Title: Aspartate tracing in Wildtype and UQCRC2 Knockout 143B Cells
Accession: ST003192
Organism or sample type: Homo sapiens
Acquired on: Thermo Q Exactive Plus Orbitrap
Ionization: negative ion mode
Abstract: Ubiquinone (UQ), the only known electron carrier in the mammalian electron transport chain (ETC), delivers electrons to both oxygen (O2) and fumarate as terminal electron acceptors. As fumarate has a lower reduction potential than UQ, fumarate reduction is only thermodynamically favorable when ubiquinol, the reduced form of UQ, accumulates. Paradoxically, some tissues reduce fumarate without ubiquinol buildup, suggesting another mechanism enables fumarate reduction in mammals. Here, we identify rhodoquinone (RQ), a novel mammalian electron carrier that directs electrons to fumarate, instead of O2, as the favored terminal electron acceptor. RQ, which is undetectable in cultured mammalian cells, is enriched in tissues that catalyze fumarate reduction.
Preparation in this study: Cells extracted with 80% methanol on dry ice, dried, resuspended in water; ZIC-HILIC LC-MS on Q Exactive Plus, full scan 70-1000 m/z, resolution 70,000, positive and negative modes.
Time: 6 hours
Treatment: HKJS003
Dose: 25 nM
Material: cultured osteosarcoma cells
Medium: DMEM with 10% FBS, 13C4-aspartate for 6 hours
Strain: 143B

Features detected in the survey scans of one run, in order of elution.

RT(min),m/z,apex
14.71,90.922,3.2e4
14.71,164.115,3.1e4
14.71,136.995,3.0e4
14.74,140.034,2.8e4
14.76,139.006,3.1e4
14.76,177.902,2.4e4
14.79,133.051,7.4e4
14.79,196.909,5.1e4
14.79,160.050,3.9e4
14.79,133.039,3.8e4
14.79,110.035,3.7e4
14.79,202.072,3.5e4
14.79,107.024,3.3e4
14.79,168.910,3.3e4
14.79,166.061,2.9e4
14.79,201.077,2.9e4
14.79,116.024,2.8e4
14.79,183.066,2.8e4
14.79,139.039,2.7e4
14.79,164.107,2.4e4
14.79,97.039,2.4e4
14.81,173.045,4.6e4
14.81,119.024,3.9e4
14.81,177.077,3.2e4
14.81,194.914,2.6e4
14.83,157.115,4.9e4
14.83,105.934,3.7e4
14.83,116.932,3.1e4
14.86,158.943,3.3e4
14.86,179.055,2.8e4
14.88,122.966,3.1e4
14.88,137.096,3.1e4
14.88,216.915,2.6e4
14.88,111.080,2.5e4
14.91,118.925,1.6e5
14.91,152.070,2.9e4
14.91,105.018,2.7e4
14.91,162.959,2.6e4
14.91,122.043,2.5e4
14.93,116.938,2.8e4
